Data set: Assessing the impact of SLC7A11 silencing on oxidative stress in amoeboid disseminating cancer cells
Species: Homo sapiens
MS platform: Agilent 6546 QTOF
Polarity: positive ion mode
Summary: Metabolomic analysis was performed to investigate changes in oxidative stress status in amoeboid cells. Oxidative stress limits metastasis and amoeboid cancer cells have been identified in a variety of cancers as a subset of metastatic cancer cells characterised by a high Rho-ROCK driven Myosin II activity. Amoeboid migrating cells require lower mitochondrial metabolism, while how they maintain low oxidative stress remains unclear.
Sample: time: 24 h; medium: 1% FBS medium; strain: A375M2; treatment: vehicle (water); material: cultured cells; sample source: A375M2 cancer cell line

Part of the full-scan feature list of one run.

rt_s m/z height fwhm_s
623 498.779 9.5e3 8
623 173.106 9.3e3 5
624 627.317 1.0e4 7
624 635.381 8.5e3 4
624 843.443 5.6e3 5
625 673.336 2.8e4 6
625 653.332 2.1e4 5
625 491.296 6.1e3 4
626 453.340 1.9e4 7
626 394.850 7.7e3 25
626 632.785 7.3e3 70
626 420.854 6.5e3 64
626 269.111 5.7e3 4
627 220.934 2.9e4 48
627 102.925 2.7e4 118
627 158.080 2.5e4 7
627 757.357 2.2e4 5
627 116.940 2.1e4 123
627 214.926 1.7e4 13
627 242.915 1.5e4 44
627 202.923 1.4e4 112
627 140.949 1.2e4 36
627 374.902 1.2e4 119
627 258.880 1.0e4 25
627 418.876 1.0e4 115
627 450.808 9.3e3 26
627 426.212 9.2e3 4
627 226.054 9.0e3 8
627 242.032 9.0e3 11
627 626.770 8.4e3 15
627 610.804 8.0e3 63
627 829.435 6.5e3 4
627 440.858 6.5e3 62
627 478.807 5.8e3 19
627 648.751 5.7e3 14
628 412.861 3.2e4 24
628 588.406 2.4e4 5
628 428.827 2.2e4 64
628 130.085 2.2e4 7
628 1023.550 2.2e4 8
628 434.842 1.9e4 25
628 376.891 1.9e4 76
628 180.929 1.8e4 113
628 566.842 1.2e4 43
628 304.885 1.1e4 20
628 264.898 1.0e4 9
628 456.825 1.0e4 34
628 282.891 8.5e3 23
628 372.869 7.1e3 79
628 604.789 6.5e3 68
628 371.990 6.3e3 8
628 1065.721 6.2e3 8
628 1018.597 5.6e3 5
629 460.252 3.4e4 5
629 391.191 3.0e4 5
629 298.869 1.4e4 61
629 414.128 1.1e4 7
629 1065.599 9.8e3 11
629 588.822 8.6e3 67
629 318.140 8.4e3 9
629 531.256 7.0e3 8
629 1141.564 6.7e3 14
629 999.123 6.7e3 17
629 102.942 6.0e3 122
629 1141.782 5.9e3 9
630 198.939 2.0e4 123
630 239.966 1.1e4 117
630 1141.713 1.0e4 14
630 218.888 9.9e3 38
630 1065.531 9.1e3 12
630 414.838 9.0e3 35
630 126.936 8.7e3 18
630 999.000 7.9e3 8
630 392.146 6.8e3 5
630 1065.333 6.3e3 5
631 717.362 2.0e4 4
631 1141.643 1.1e4 10
631 1006.806 7.7e3 15
631 1065.398 7.7e3 10
631 1073.873 7.6e3 16
631 1065.464 6.4e3 10
631 1065.659 6.2e3 24
631 999.058 6.2e3 11
631 1141.495 5.6e3 14
632 567.360 1.8e4 6
632 1073.937 1.0e4 11
632 1074.069 9.0e3 9
632 520.792 8.8e3 10
632 323.158 6.3e3 5
632 1150.569 6.3e3 14
632 1150.496 6.3e3 12
632 1074.135 6.0e3 12
632 1065.862 6.0e3 12
633 542.805 3.3e4 6
633 393.208 2.8e4 7
633 1067.577 2.8e4 7
633 780.454 2.8e4 5
633 697.357 1.6e4 6
633 439.227 1.2e4 4
633 534.291 1.1e4 7
633 801.383 8.8e3 4
633 553.269 8.1e3 8
633 1150.428 7.8e3 10
633 998.937 7.7e3 11
633 1006.996 6.5e3 10
633 1073.924 6.1e3 10
634 1074.002 8.8e3 13
634 1073.799 8.7e3 14
634 1065.798 6.7e3 12
634 1006.940 6.5e3 14
634 1074.200 6.5e3 17
634 1150.786 6.1e3 25
634 1150.720 6.1e3 11
634 757.443 5.6e3 5
635 1073.734 6.3e3 9
635 1006.875 6.1e3 23
637 1111.602 2.5e4 7
637 575.282 1.3e4 7
637 556.304 1.3e4 8
637 562.340 1.0e4 6
637 195.112 9.0e3 5
637 1150.642 6.6e3 14
637 396.888 6.5e3 8
637 230.889 6.1e3 76
637 1074.079 5.6e3 8
638 740.459 2.9e4 5
638 373.211 1.3e4 4
638 761.387 7.6e3 5
638 1006.755 6.5e3 14
638 133.085 6.3e3 15
639 415.221 2.4e4 5
639 824.481 1.7e4 5
639 423.734 1.7e4 5
639 741.384 1.2e4 6
639 434.199 6.6e3 4
640 214.926 1.3e4 7
640 196.916 9.4e3 48
640 1085.732 5.5e3 11
641 435.217 3.6e4 5
641 1155.627 2.0e4 7
641 578.317 1.5e4 9
641 623.301 8.6e3 6
641 430.262 7.8e3 4
641 574.282 6.8e3 9
642 597.295 1.6e4 7
642 439.227 1.2e4 6
642 584.353 1.2e4 7
642 218.909 5.7e3 124
642 1074.066 5.6e3 9
643 395.224 2.0e4 4
643 396.883 6.2e3 7
643 414.201 6.1e3 4
643 261.129 6.0e3 92
644 784.486 1.5e4 6
644 403.737 1.2e4 4
644 645.314 6.4e3 6
644 175.033 5.6e3 7
645 437.234 2.4e4 8
645 445.748 2.0e4 5
645 619.308 1.7e4 6
645 600.329 1.4e4 6
645 323.119 1.3e4 5
645 868.505 1.2e4 4
645 404.199 5.8e3 4
646 1199.653 2.2e4 9
646 606.366 2.1e4 6
646 586.029 1.2e4 14
646 410.068 1.1e4 14
646 415.210 8.7e3 5
646 184.041 8.1e3 9
646 126.127 8.0e3 24
646 608.010 7.1e3 14
646 202.052 6.1e3 13
646 197.988 5.9e3 11
647 326.128 2.3e4 5
647 521.304 7.5e3 4
647 201.068 6.5e3 13
648 628.379 2.0e4 7
648 417.237 1.3e4 5
648 667.326 7.7e3 6
648 370.096 7.3e3 6
649 212.156 3.4e4 6
649 355.061 3.0e4 5
649 1243.680 2.5e4 7
649 833.466 2.5e4 5
649 467.760 1.6e4 4
649 622.343 1.5e4 6
649 641.321 1.4e4 9
649 429.886 1.3e4 8
649 828.510 1.2e4 5
649 425.750 1.2e4 5
649 291.093 1.1e4 5
649 1238.723 1.0e4 6
649 390.236 6.5e3 6
650 127.086 3.2e4 5
650 113.070 3.0e4 6
650 471.057 2.2e4 6
650 327.118 2.1e4 14
650 917.487 2.1e4 6
650 296.159 2.1e4 5
